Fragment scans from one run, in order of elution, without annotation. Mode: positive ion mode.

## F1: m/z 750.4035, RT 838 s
peak_mz | Abund
181.0796 | 10
191.1308 | 7
251.0905 | 9
281.0620 | 8
331.1443 | 8
471.1538 | 7
631.4380 | 7
693.3539 | 9
694.3477 | 11
695.3489 | 11
709.3770 | 100
710.3769 | 31
711.3731 | 36
712.3727 | 20

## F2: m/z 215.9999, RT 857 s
peak_mz | Abund
87.9757 | 49
90.9774 | 13
140.0672 | 8
145.9511 | 6
152.9439 | 6
160.9660 | 8
173.9648 | 14
173.9885 | 100
174.9776 | 9
175.9851 | 10
179.1173 | 6
194.0002 | 8
199.1166 | 7
207.0025 | 11

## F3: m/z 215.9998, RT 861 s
peak_mz | Abund
87.9759 | 53
134.9268 | 7
149.0099 | 10
173.9873 | 100
181.0034 | 7
188.0537 | 12
191.0224 | 10
196.0959 | 10
199.1089 | 9
199.1534 | 8
201.0763 | 10
202.0953 | 8
203.9800 | 5
215.9961 | 16

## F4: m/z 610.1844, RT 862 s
peak_mz | Abund
221.0850 | 21
239.0946 | 39
265.0208 | 22
281.0484 | 41
285.0111 | 31
299.0641 | 53
300.0667 | 30
355.0713 | 100
356.0696 | 18
371.0979 | 16
400.9864 | 36
402.9669 | 16
415.0432 | 16
610.1895 | 94

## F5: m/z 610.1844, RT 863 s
peak_mz | Abund
149.0420 | 13
221.0796 | 21
239.0957 | 32
265.0204 | 12
267.0226 | 13
281.0481 | 11
282.0495 | 10
285.0076 | 10
285.0329 | 13
355.0702 | 100
356.0727 | 10
400.9852 | 13
418.9960 | 15
610.1856 | 52

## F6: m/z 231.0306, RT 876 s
peak_mz | Abund
131.9585 | 6
139.9757 | 5
148.9798 | 59
149.9814 | 9
150.9783 | 18
158.9730 | 51
160.9683 | 9
171.9924 | 100
172.9777 | 4
172.9978 | 13
173.9908 | 33
181.0070 | 15
190.0017 | 5
231.0339 | 20

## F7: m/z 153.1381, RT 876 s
peak_mz | Abund
151.9690 | 6
152.0674 | 6
152.1079 | 13
153.0684 | 4
153.0899 | 7
153.1090 | 11
153.1364 | 100

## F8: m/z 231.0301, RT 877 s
peak_mz | Abund
80.9444 | 12
131.9592 | 7
148.9478 | 7
148.9799 | 38
158.9762 | 33
160.9695 | 8
167.0654 | 5
171.9936 | 100
173.0005 | 9
173.9930 | 24
183.0066 | 8
190.0065 | 18
191.0271 | 9
192.0065 | 9

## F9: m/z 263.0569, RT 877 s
peak_mz | Abund
121.9620 | 23
131.9599 | 28
133.9720 | 14
139.9777 | 40
144.9813 | 71
179.0079 | 14
181.0042 | 100
183.0005 | 21
190.9996 | 51
204.0181 | 86
205.0256 | 18
206.0183 | 28
207.0107 | 15
221.0496 | 13

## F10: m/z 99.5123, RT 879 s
peak_mz | Abund
78.9975 | 21
79.9967 | 6
88.0046 | 100
89.0019 | 20
92.9474 | 6
96.8976 | 8
97.0096 | 90
98.0045 | 34

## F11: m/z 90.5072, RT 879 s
peak_mz | Abund
78.9990 | 17
79.9963 | 4
83.9966 | 7
88.0041 | 100
89.0020 | 21

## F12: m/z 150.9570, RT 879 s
peak_mz | Abund
105.9641 | 100
107.9351 | 8
107.9615 | 13
108.9654 | 6
109.9605 | 6
118.9780 | 9
123.9709 | 8
128.9341 | 12
130.9536 | 7
132.9624 | 6
138.9321 | 9
139.9754 | 11
144.9397 | 9
150.9591 | 6

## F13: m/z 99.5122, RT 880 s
peak_mz | Abund
79.0001 | 34
79.9964 | 6
83.9963 | 5
88.0047 | 96
89.0021 | 26
91.0094 | 8
91.9883 | 8
93.0021 | 6
97.0090 | 100
98.0074 | 56

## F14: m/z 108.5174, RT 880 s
peak_mz | Abund
80.9303 | 33
83.9985 | 24
85.0062 | 24
88.0041 | 81
89.0027 | 28
97.0094 | 53
98.0120 | 100
98.9518 | 12

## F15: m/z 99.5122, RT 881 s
peak_mz | Abund
74.9353 | 5
78.9954 | 9
88.0045 | 43
89.0020 | 17
90.0033 | 5
91.9657 | 3
93.0005 | 3
96.0095 | 7
97.0099 | 100
98.0013 | 19

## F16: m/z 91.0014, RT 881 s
peak_mz | Abund
78.9995 | 18
79.9969 | 10
84.0020 | 4
88.0043 | 100
89.0027 | 36

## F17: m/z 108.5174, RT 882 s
peak_mz | Abund
77.9998 | 31
80.9307 | 7
82.9292 | 10
82.9980 | 16
86.0094 | 10
87.0049 | 100
89.0046 | 6
90.0022 | 11
96.0089 | 10
98.0132 | 20
99.0145 | 10
99.9462 | 7
106.0306 | 10

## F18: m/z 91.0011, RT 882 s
peak_mz | Abund
79.0002 | 42
79.0294 | 10
79.9958 | 17
87.9377 | 11
88.0042 | 100
88.0263 | 23
89.0015 | 22

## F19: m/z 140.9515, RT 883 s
peak_mz | Abund
83.9302 | 5
85.9388 | 3
98.9748 | 21
99.9377 | 3
100.9449 | 5
113.9629 | 10
116.9881 | 4
117.9278 | 6
126.0465 | 4
128.9588 | 4
131.9583 | 5
132.9478 | 4
134.9997 | 6
140.9512 | 100

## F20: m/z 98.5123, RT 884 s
peak_mz | Abund
78.9981 | 11
82.9971 | 6
86.0103 | 12
87.0038 | 100
88.0057 | 15
88.0250 | 5
90.0112 | 5
95.0183 | 5
96.0094 | 48
97.0064 | 10

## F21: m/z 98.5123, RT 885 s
peak_mz | Abund
77.0025 | 6
77.9989 | 17
79.0170 | 15
86.0043 | 11
87.0051 | 100
88.0042 | 36
88.0219 | 19
88.9532 | 4
90.9493 | 17
96.0097 | 47
97.0069 | 6

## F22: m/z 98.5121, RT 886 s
peak_mz | Abund
77.9957 | 14
79.0108 | 7
82.9964 | 9
83.9957 | 5
86.0070 | 8
87.0037 | 100
88.0048 | 16
88.0246 | 5
90.1251 | 8
95.0161 | 6
96.0117 | 40

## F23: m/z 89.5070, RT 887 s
peak_mz | Abund
76.9999 | 3
77.9988 | 34
82.9961 | 3
86.0058 | 6
87.0042 | 100
88.0046 | 6

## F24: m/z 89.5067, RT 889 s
peak_mz | Abund
77.0016 | 4
77.9988 | 32
79.0185 | 3
86.0048 | 4
87.0043 | 100

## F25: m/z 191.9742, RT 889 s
peak_mz | Abund
74.9305 | 13
105.9613 | 38
108.9309 | 15
123.9648 | 34
133.9622 | 17
143.9684 | 13
144.9577 | 10
149.9534 | 100
150.9588 | 13
151.9490 | 39
158.9636 | 14
167.9315 | 12
167.9635 | 34
169.9591 | 49

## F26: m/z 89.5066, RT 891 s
peak_mz | Abund
77.9985 | 23
82.9960 | 8
86.0064 | 6
87.0042 | 100
88.0062 | 4

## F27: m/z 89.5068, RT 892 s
peak_mz | Abund
77.9986 | 22
82.9967 | 4
87.0040 | 100

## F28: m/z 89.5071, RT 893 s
peak_mz | Abund
77.9989 | 23
82.9970 | 7
86.0056 | 4
87.0043 | 100

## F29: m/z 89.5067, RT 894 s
peak_mz | Abund
77.9987 | 25
82.9963 | 6
86.0064 | 6
87.0041 | 100

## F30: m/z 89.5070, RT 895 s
peak_mz | Abund
77.9986 | 26
82.9960 | 5
86.0075 | 4
87.0041 | 100

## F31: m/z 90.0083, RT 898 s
peak_mz | Abund
77.0006 | 3
77.9992 | 42
79.0010 | 7
82.9964 | 5
86.0058 | 10
87.0042 | 100
88.0026 | 4

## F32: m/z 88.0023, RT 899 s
peak_mz | Abund
77.9991 | 100
78.9998 | 18
82.0001 | 7
82.9959 | 30
86.0088 | 37
88.0038 | 29

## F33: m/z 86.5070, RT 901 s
peak_mz | Abund
76.9342 | 4
77.9996 | 100
78.9989 | 7
79.9985 | 11
82.9989 | 17
83.9986 | 12

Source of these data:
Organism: Citrus sinensis
Mass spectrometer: maXis 4G
Sample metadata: strain: Valencia orange; extract: ethanol; material: leaf
Study: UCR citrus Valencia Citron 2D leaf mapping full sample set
